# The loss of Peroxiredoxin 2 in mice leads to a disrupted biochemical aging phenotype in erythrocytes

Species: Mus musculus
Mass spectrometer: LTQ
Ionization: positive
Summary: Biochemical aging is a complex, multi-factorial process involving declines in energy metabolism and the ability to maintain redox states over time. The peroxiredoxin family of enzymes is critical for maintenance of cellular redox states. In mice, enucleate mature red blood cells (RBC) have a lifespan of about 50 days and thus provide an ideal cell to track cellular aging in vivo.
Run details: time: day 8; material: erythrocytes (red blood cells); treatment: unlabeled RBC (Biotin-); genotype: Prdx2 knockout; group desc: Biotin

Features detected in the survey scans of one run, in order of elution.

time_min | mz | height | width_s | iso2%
4.84 | 756.6 | 7.4e4 | 2 | -
4.84 | 768.7 | 7.2e4 | 3 | -
4.84 | 784.4 | 6.7e4 | 2 | -
4.84 | 777.4 | 4.0e4 | 3 | -
4.84 | 282.2 | 3.0e4 | 2 | -
4.84 | 960.3 | 2.1e4 | 2 | -
4.84 | 442.4 | 1.7e4 | 4 | -
4.84 | 408.6 | 1.5e4 | 4 | -
4.85 | 682.3 | 8.2e4 | 2 | -
4.85 | 566.2 | 7.9e4 | 2 | -
4.85 | 786.4 | 3.5e4 | 2 | -
4.85 | 792.3 | 2.0e4 | 2 | -
4.85 | 336.5 | 1.6e4 | 5 | -
4.86 | 670.2 | 9.1e4 | 2 | -
4.86 | 805.2 | 8.8e4 | 1 | -
4.86 | 806.0 | 8.3e4 | 2 | -
4.86 | 806.9 | 7.6e4 | 2 | -
4.86 | 810.9 | 7.5e4 | 2 | -
4.86 | 802.0 | 6.4e4 | 2 | -
4.86 | 793.3 | 6.0e4 | 2 | -
4.86 | 693.1 | 5.6e4 | 3 | -
4.86 | 526.2 | 5.5e4 | 2 | -
4.86 | 692.0 | 5.2e4 | 3 | -
4.86 | 565.7 | 5.0e4 | 2 | -
4.86 | 506.3 | 3.8e4 | 1 | -
4.86 | 800.8 | 3.0e4 | 2 | -
4.86 | 678.7 | 8.8e4 | 2 | -
4.86 | 695.6 | 7.9e4 | 3 | -
4.86 | 840.8 | 7.7e4 | 1 | -
4.86 | 687.5 | 7.4e4 | 2 | -
4.86 | 834.0 | 7.3e4 | 2 | -
4.86 | 694.2 | 7.2e4 | 2 | -
4.86 | 692.5 | 5.9e4 | 4 | -
4.86 | 685.3 | 4.1e4 | 3 | -
4.86 | 602.2 | 3.6e4 | 2 | -
4.86 | 818.2 | 3.2e4 | 2 | -
4.86 | 803.8 | 3.1e4 | 2 | -
4.86 | 133.1 | 2.9e4 | 20 | -
4.86 | 827.5 | 2.3e4 | 3 | -
4.86 | 479.4 | 2.0e4 | 2 | -
4.86 | 361.3 | 1.4e4 | 4 | -
4.86 | 156.2 | 1.3e4 | 9 | -
4.87 | 711.8 | 8.9e4 | 2 | -
4.87 | 708.1 | 7.6e4 | 2 | -
4.87 | 712.8 | 6.5e4 | 2 | -
4.87 | 596.0 | 5.7e4 | 2 | -
4.87 | 624.4 | 5.4e4 | 2 | -
4.87 | 715.6 | 4.5e4 | 2 | -
4.87 | 598.7 | 3.4e4 | 3 | -
4.87 | 459.3 | 2.9e4 | 2 | -
4.87 | 860.3 | 2.5e4 | 4 | -
4.87 | 622.4 | 2.1e4 | 2 | -
4.87 | 720.7 | 2.1e4 | 2 | -
4.88 | 613.8 | 8.8e4 | 2 | -
4.88 | 637.1 | 5.9e4 | 2 | -
4.88 | 725.7 | 5.6e4 | 2 | -
4.88 | 290.2 | 5.2e4 | 2 | -
4.88 | 454.2 | 4.9e4 | 5 | -
4.88 | 570.9 | 3.6e4 | 2 | -
4.88 | 560.9 | 3.2e4 | 4 | -
4.88 | 724.3 | 2.6e4 | 2 | -
4.88 | 885.4 | 2.5e4 | 2 | -
4.88 | 734.8 | 1.9e4 | 2 | -
4.88 | 504.4 | 1.7e4 | 4 | -
4.88 | 312.0 | 1.3e4 | 4 | -
4.88 | 105.1 | 1.2e4 | 12 | -
4.88 | 562.3 | 8.1e4 | 5 | -
4.88 | 410.8 | 4.2e4 | 5 | -
4.88 | 717.1 | 1.6e4 | 2 | -
4.88 | 769.6 | 1.4e4 | 2 | -
4.88 | 742.1 | 1.3e4 | 2 | -
4.89 | 223.1 | 5.9e4 | 14 | -
4.89 | 587.6 | 3.7e4 | 2 | -
4.89 | 658.6 | 1.3e4 | 4 | -
4.90 | 411.6 | 6.8e4 | 11 | -
4.90 | 547.3 | 4.8e4 | 2 | -
4.90 | 104.2 | 4.0e4 | 2 | -
4.90 | 591.4 | 2.9e4 | 2 | -
4.90 | 805.2 | 2.9e4 | 2 | -
4.90 | 423.3 | 2.5e4 | 2 | -
4.90 | 375.3 | 2.3e4 | 2 | -
4.90 | 415.1 | 2.2e4 | 4 | -
4.90 | 621.3 | 2.2e4 | 2 | -
4.90 | 432.3 | 1.9e4 | 4 | -
4.90 | 353.2 | 1.6e4 | 2 | -
4.90 | 678.1 | 1.5e4 | 2 | -
4.90 | 343.2 | 3.9e4 | 2 | -
4.90 | 416.3 | 2.5e4 | 3 | -
4.90 | 222.2 | 2.3e4 | 10 | -
4.90 | 101.2 | 1.8e4 | 10 | -
4.90 | 638.9 | 1.7e4 | 2 | -
4.90 | 424.2 | 1.6e4 | 2 | -
4.90 | 456.2 | 1.4e4 | 2 | -
4.90 | 376.2 | 1.4e4 | 3 | -
4.90 | 435.3 | 1.3e4 | 3 | -
4.90 | 430.2 | 1.1e4 | 2 | -
4.91 | 488.2 | 2.6e4 | 3 | -
4.91 | 252.1 | 1.6e4 | 15 | -
4.92 | 218.1 | 9.3e4 | 2 | -
4.92 | 255.2 | 5.9e4 | 2 | -
4.92 | 574.2 | 3.2e4 | 2 | -
4.92 | 249.9 | 2.8e4 | 3 | -
4.92 | 453.4 | 2.3e4 | 4 | -
4.92 | 526.2 | 2.2e4 | 2 | -
4.92 | 247.1 | 2.1e4 | 6 | -
4.92 | 371.2 | 1.7e4 | 2 | -
4.92 | 614.2 | 1.5e4 | 4 | -
4.92 | 449.9 | 1.2e4 | 3 | -
4.92 | 394.5 | 9.1e4 | 6 | -
4.92 | 284.2 | 3.4e4 | 2 | -
4.92 | 666.7 | 3.0e4 | 2 | -
4.92 | 600.9 | 2.2e4 | 2 | -
4.92 | 673.3 | 2.2e4 | 4 | -
4.92 | 412.5 | 2.1e4 | 3 | -
4.92 | 858.8 | 1.6e4 | 1 | -
4.92 | 620.1 | 1.6e4 | 2 | -
4.92 | 365.2 | 1.5e4 | 3 | -
4.92 | 680.8 | 1.4e4 | 4 | -
4.92 | 588.3 | 1.3e4 | 6 | -
4.93 | 262.0 | 4.5e4 | 3 | -
4.93 | 267.2 | 3.8e4 | 3 | -
4.93 | 691.1 | 1.7e4 | 3 | -
4.93 | 717.8 | 1.5e4 | 3 | -
4.93 | 676.1 | 1.3e4 | 2 | -
4.94 | 304.3 | 7.1e4 | 3 | -
4.94 | 498.2 | 6.8e4 | 3 | -
4.94 | 503.3 | 5.3e4 | 3 | -
4.94 | 220.1 | 3.1e4 | 12 | -
4.94 | 685.1 | 1.6e4 | 2 | -
4.94 | 569.1 | 1.5e4 | 3 | -
4.94 | 485.2 | 1.5e4 | 7 | -
4.94 | 617.9 | 1.4e4 | 3 | -
4.94 | 663.2 | 1.3e4 | 2 | -
4.94 | 660.0 | 1.2e4 | 5 | -
4.94 | 542.2 | 8.7e4 | 2 | -
4.94 | 591.4 | 6.5e4 | 2 | -
4.94 | 586.3 | 6.2e4 | 2 | -
4.94 | 332.1 | 4.6e4 | 2 | -
4.94 | 402.4 | 4.3e4 | 2 | -
4.94 | 403.2 | 4.3e4 | 3 | -
4.94 | 635.4 | 3.7e4 | 2 | -
4.94 | 404.1 | 3.4e4 | 3 | -
4.94 | 323.4 | 2.9e4 | 4 | -
4.94 | 677.5 | 2.1e4 | 4 | -
4.94 | 525.0 | 1.7e4 | 2 | -
4.94 | 435.8 | 1.4e4 | 5 | -
4.94 | 754.7 | 1.2e4 | 4 | -
4.95 | 377.3 | 7.3e4 | 3 | -
4.95 | 356.1 | 5.9e4 | 2 | -
4.95 | 230.1 | 5.0e4 | 3 | -
4.95 | 399.3 | 4.8e4 | 3 | -
4.95 | 361.1 | 2.6e4 | 3 | -
4.95 | 518.2 | 2.6e4 | 2 | -
4.95 | 357.2 | 2.5e4 | 3 | -
4.95 | 679.5 | 1.8e4 | 2 | -
4.95 | 656.5 | 1.8e4 | 3 | -
4.95 | 519.3 | 1.5e4 | 3 | -
4.95 | 520.2 | 1.2e4 | 3 | -
4.96 | 331.1 | 3.5e4 | 5 | -
4.96 | 353.3 | 2.7e4 | 5 | -
4.96 | 352.3 | 5.1e4 | 2 | -
4.96 | 389.1 | 3.7e4 | 2 | -
4.96 | 388.2 | 3.3e4 | 3 | -
4.96 | 638.1 | 2.4e4 | 4 | -
4.96 | 473.6 | 2.3e4 | 2 | -
4.96 | 390.3 | 2.1e4 | 8 | -
4.96 | 385.4 | 1.8e4 | 8 | -
4.96 | 434.7 | 1.3e4 | 7 | -
4.97 | 345.0 | 5.8e4 | 3 | -
4.97 | 328.2 | 3.2e4 | 3 | -
4.97 | 350.2 | 2.8e4 | 2 | -
4.97 | 632.9 | 1.7e4 | 3 | -
4.97 | 281.2 | 1.7e4 | 9 | -
4.97 | 448.1 | 1.4e4 | 2 | -
4.97 | 594.2 | 1.3e4 | 6 | -
4.98 | 606.3 | 5.6e4 | 7 | -
4.98 | 706.3 | 1.6e4 | 2 | -
4.98 | 497.0 | 1.4e4 | 3 | -
4.99 | 160.3 | 2.6e4 | 8 | -
4.99 | 314.2 | 2.2e4 | 6 | -
4.99 | 577.2 | 2.1e4 | 3 | -
4.99 | 113.2 | 1.5e4 | 8 | -
4.99 | 381.1 | 1.3e4 | 5 | -
4.99 | 370.3 | 4.6e4 | 2 | -
4.99 | 576.3 | 2.8e4 | 3 | -
4.99 | 523.0 | 2.1e4 | 2 | -
4.99 | 858.7 | 1.8e4 | 2 | -
4.99 | 444.3 | 1.1e4 | 7 | -
5.00 | 505.4 | 2.5e4 | 4 | -
5.00 | 522.0 | 2.0e4 | 4 | -
5.00 | 524.2 | 1.7e4 | 12 | -
5.00 | 834.5 | 1.6e4 | 3 | -
5.00 | 620.1 | 1.2e4 | 3 | -
5.01 | 333.2 | 5.6e4 | 2 | -
5.01 | 311.2 | 4.2e4 | 2 | -
5.01 | 607.3 | 2.0e4 | 5 | -
5.01 | 500.3 | 1.9e4 | 11 | -
5.01 | 676.3 | 1.8e4 | 2 | -
5.01 | 450.3 | 1.5e4 | 8 | -
5.01 | 683.7 | 1.3e4 | 2 | -
5.01 | 512.2 | 3.5e4 | 3 | -
5.01 | 517.3 | 2.7e4 | 2 | -
5.02 | 342.1 | 3.1e4 | 2 | -
5.02 | 839.3 | 1.9e4 | 4 | -
5.02 | 154.3 | 1.3e4 | 2 | -
5.03 | 244.1 | 4.9e4 | 3 | -
5.03 | 437.2 | 4.9e4 | 1 | -
5.03 | 440.1 | 3.1e4 | 11 | -
5.03 | 202.1 | 9.2e4 | 7 | -
5.03 | 253.2 | 7.9e4 | 2 | -
5.03 | 480.3 | 1.2e4 | 4 | -
5.04 | 454.0 | 7.4e4 | 9 | -
5.04 | 243.2 | 6.0e4 | 3 | -
5.04 | 320.1 | 3.5e4 | 2 | -
5.04 | 806.3 | 2.9e4 | 2 | -
5.04 | 714.2 | 2.5e4 | 2 | -
5.04 | 684.7 | 1.8e4 | 4 | -
5.04 | 541.4 | 1.6e4 | 3 | -
5.04 | 672.5 | 1.6e4 | 3 | -
5.04 | 637.6 | 1.6e4 | 5 | -
5.04 | 462.5 | 1.4e4 | 3 | -
5.04 | 734.3 | 1.3e4 | 3 | -
5.04 | 636.4 | 1.3e4 | 5 | -
5.04 | 698.8 | 1.1e4 | 7 | -
5.05 | 605.4 | 6.7e4 | 3 | -
5.05 | 690.3 | 6.0e4 | 3 | -
5.05 | 316.3 | 5.7e4 | 2 | -
5.05 | 561.4 | 5.6e4 | 3 | -
5.05 | 276.1 | 3.5e4 | 4 | -
5.05 | 644.3 | 3.4e4 | 2 | -
5.05 | 371.5 | 2.9e4 | 3 | -
5.05 | 323.5 | 2.8e4 | 6 | -
5.05 | 835.6 | 2.6e4 | 3 | -
5.05 | 519.4 | 2.0e4 | 3 | -
5.05 | 467.3 | 1.8e4 | 6 | -
5.05 | 722.3 | 1.5e4 | 5 | -
5.05 | 538.6 | 1.5e4 | 3 | -
5.05 | 476.4 | 1.4e4 | 6 | -
5.05 | 610.4 | 1.3e4 | 2 | -
5.05 | 452.9 | 1.3e4 | 3 | -
5.06 | 649.4 | 6.1e4 | 3 | -
5.06 | 600.3 | 5.9e4 | 3 | 25
5.06 | 326.3 | 4.9e4 | 2 | -
5.06 | 556.2 | 4.7e4 | 3 | -
5.06 | 406.4 | 1.7e4 | 2 | -
5.06 | 381.1 | 1.2e4 | 5 | -
5.06 | 826.8 | 7.1e4 | 4 | -
5.06 | 214.2 | 5.3e4 | 3 | -
5.06 | 389.2 | 4.7e4 | 2 | -
5.06 | 263.1 | 4.7e4 | 2 | -
5.06 | 686.3 | 4.7e4 | 2 | -
5.06 | 688.4 | 4.5e4 | 3 | -
5.06 | 693.4 | 3.8e4 | 3 | -
5.06 | 353.4 | 3.1e4 | 5 | -
5.06 | 495.3 | 3.1e4 | 2 | -
5.06 | 305.2 | 3.1e4 | 13 | -
5.06 | 455.1 | 3.1e4 | 7 | -
5.06 | 808.9 | 2.8e4 | 3 | -
5.06 | 630.4 | 2.6e4 | 5 | -
5.06 | 663.7 | 2.4e4 | 1 | -
5.06 | 712.6 | 2.0e4 | 3 | -
5.06 | 534.3 | 1.9e4 | 3 | -
5.06 | 546.1 | 1.8e4 | 5 | -
5.06 | 674.5 | 1.5e4 | 8 | -
5.06 | 365.2 | 1.4e4 | 6 | -
5.06 | 840.3 | 1.3e4 | 3 | -
5.06 | 625.9 | 1.2e4 | 4 | -
5.07 | 398.3 | 8.8e4 | 2 | -
5.07 | 284.2 | 4.7e4 | 2 | -
5.07 | 241.1 | 3.0e4 | 9 | -
5.07 | 378.2 | 2.4e4 | 4 | -
5.07 | 407.4 | 2.3e4 | 7 | -
5.07 | 160.4 | 2.0e4 | 3 | -
5.07 | 515.1 | 1.3e4 | 5 | -
5.07 | 604.2 | 1.2e4 | 5 | -
5.08 | 237.1 | 8.2e4 | 2 | -
5.08 | 557.4 | 1.3e4 | 6 | -
5.08 | 253.2 | 7.3e4 | 4 | -
5.08 | 285.3 | 6.3e4 | 3 | -
5.08 | 255.2 | 5.7e4 | 2 | -
5.08 | 299.2 | 4.4e4 | 6 | -
5.08 | 235.1 | 4.0e4 | 4 | -
5.08 | 287.1 | 3.8e4 | 2 | -
5.08 | 294.1 | 3.2e4 | 4 | -
5.08 | 259.1 | 3.1e4 | 9 | -
5.08 | 837.3 | 2.7e4 | 3 | -
5.08 | 238.2 | 2.5e4 | 5 | -
5.08 | 236.1 | 2.3e4 | 20 | -
5.08 | 367.2 | 1.9e4 | 3 | -
5.08 | 856.3 | 1.9e4 | 5 | -
5.08 | 737.3 | 1.9e4 | 4 | -
5.08 | 520.3 | 1.9e4 | 3 | -
5.08 | 569.6 | 1.3e4 | 8 | -
5.08 | 685.1 | 1.1e4 | 6 | -
5.09 | 854.8 | 7.7e4 | 2 | -
5.09 | 149.1 | 7.6e4 | 2 | -
5.09 | 830.8 | 2.7e4 | 3 | -
5.09 | 544.1 | 2.4e4 | 2 | -
5.09 | 836.3 | 2.3e4 | 6 | -
5.09 | 514.1 | 2.0e4 | 9 | -
5.09 | 673.5 | 1.8e4 | 3 | -
5.09 | 671.5 | 1.7e4 | 4 | -
5.09 | 521.7 | 1.3e4 | 3 | -
5.09 | 742.7 | 1.3e4 | 5 | -
5.10 | 446.2 | 9.0e4 | 2 | -
5.10 | 460.1 | 6.9e4 | 3 | -
5.10 | 830.3 | 5.0e4 | 3 | -
5.10 | 528.2 | 4.8e4 | 2 | -
5.10 | 847.9 | 4.6e4 | 2 | -
5.10 | 850.2 | 4.1e4 | 3 | -
5.10 | 563.4 | 3.1e4 | 2 | -
5.10 | 408.5 | 2.2e4 | 6 | -
5.10 | 613.8 | 2.1e4 | 2 | -
5.10 | 620.3 | 2.0e4 | 3 | -
5.10 | 488.2 | 1.5e4 | 4 | -
5.10 | 755.8 | 1.3e4 | 4 | -
5.10 | 714.8 | 1.3e4 | 3 | -
5.10 | 618.3 | 1.2e4 | 7 | -
5.10 | 239.2 | 9.1e4 | 3 | -
5.10 | 854.3 | 4.4e4 | 2 | -
5.10 | 806.4 | 4.0e4 | 2 | -
5.10 | 814.5 | 3.9e4 | 3 | -
5.10 | 805.1 | 3.7e4 | 3 | -
5.10 | 558.2 | 2.9e4 | 3 | -
5.10 | 738.2 | 1.5e4 | 4 | -
5.11 | 217.1 | 9.1e4 | 8 | -
5.11 | 450.1 | 3.5e4 | 3 | -
5.11 | 335.2 | 2.9e4 | 7 | -
5.11 | 816.0 | 1.9e4 | 3 | -
5.11 | 809.5 | 1.8e4 | 3 | -
5.11 | 635.0 | 1.8e4 | 5 | -
5.11 | 595.5 | 1.3e4 | 3 | -
5.11 | 554.1 | 1.2e4 | 4 | -
5.12 | 399.3 | 7.9e4 | 2 | -
5.12 | 421.2 | 6.8e4 | 2 | -
5.12 | 415.3 | 6.6e4 | 3 | -
5.12 | 423.3 | 6.0e4 | 2 | -
5.12 | 309.4 | 5.6e4 | 3 | -
5.12 | 459.2 | 4.7e4 | 2 | -
5.12 | 273.2 | 4.2e4 | 5 | -
5.12 | 458.2 | 4.0e4 | 3 | -
5.12 | 227.2 | 3.5e4 | 7 | -
5.12 | 835.7 | 3.4e4 | 3 | -
5.12 | 518.2 | 2.5e4 | 5 | -
5.12 | 650.6 | 2.2e4 | 2 | -
5.12 | 704.4 | 2.2e4 | 6 | -
5.12 | 798.9 | 2.0e4 | 2 | -
5.12 | 825.3 | 1.7e4 | 5 | -
5.12 | 823.2 | 1.5e4 | 3 | -
5.12 | 609.2 | 1.3e4 | 3 | -
5.12 | 440.3 | 6.2e4 | 2 | -
5.12 | 310.1 | 4.4e4 | 2 | -
5.12 | 470.3 | 3.1e4 | 3 | -
5.12 | 296.2 | 2.9e4 | 3 | -
5.12 | 366.2 | 2.2e4 | 9 | -
5.12 | 471.2 | 1.8e4 | 3 | -
5.12 | 707.5 | 1.8e4 | 4 | -
5.12 | 782.6 | 1.7e4 | 5 | -
5.12 | 118.2 | 1.7e4 | 4 | -
5.13 | 435.5 | 8.5e4 | 6 | -
5.13 | 835.2 | 5.2e4 | 6 | -
5.13 | 810.4 | 4.6e4 | 3 | -
5.13 | 358.4 | 4.3e4 | 3 | -
5.13 | 312.3 | 3.6e4 | 3 | -
5.13 | 271.2 | 3.2e4 | 5 | -
5.13 | 444.4 | 2.2e4 | 4 | -
5.13 | 664.4 | 1.8e4 | 2 | -
5.13 | 380.2 | 1.8e4 | 8 | -
5.13 | 783.7 | 1.7e4 | 3 | -
5.13 | 665.8 | 1.6e4 | 2 | -
5.13 | 530.0 | 1.5e4 | 5 | -
5.13 | 628.2 | 1.4e4 | 4 | -
5.13 | 711.2 | 1.3e4 | 2 | -
5.14 | 834.8 | 5.9e4 | 4 | -
5.14 | 811.3 | 5.8e4 | 4 | -
5.14 | 533.1 | 5.7e4 | 2 | -
5.14 | 435.9 | 5.7e4 | 6 | -
5.14 | 304.1 | 5.5e4 | 2 | -
5.14 | 636.4 | 4.1e4 | 3 | -
5.14 | 414.4 | 4.0e4 | 2 | -
5.14 | 272.1 | 3.9e4 | 4 | -
5.14 | 860.2 | 3.6e4 | 2 | -
5.14 | 464.1 | 3.3e4 | 3 | -
5.14 | 334.2 | 3.0e4 | 4 | -
5.14 | 315.2 | 2.7e4 | 9 | -
5.14 | 760.0 | 2.5e4 | 4 | -
5.14 | 318.1 | 2.4e4 | 6 | -
5.14 | 611.2 | 2.3e4 | 3 | -
5.14 | 614.4 | 2.2e4 | 4 | -
5.14 | 774.4 | 2.1e4 | 5 | -
5.14 | 376.3 | 1.8e4 | 7 | -
5.14 | 800.4 | 1.5e4 | 3 | -
5.14 | 750.4 | 1.4e4 | 7 | -
5.14 | 699.4 | 1.3e4 | 4 | -
5.14 | 491.6 | 1.3e4 | 4 | -
5.14 | 367.3 | 9.2e4 | 2 | -
5.14 | 165.0 | 6.7e4 | 23 | -
5.14 | 316.0 | 5.9e4 | 2 | -
5.14 | 684.2 | 5.0e4 | 2 | -
5.14 | 258.0 | 4.9e4 | 3 | -
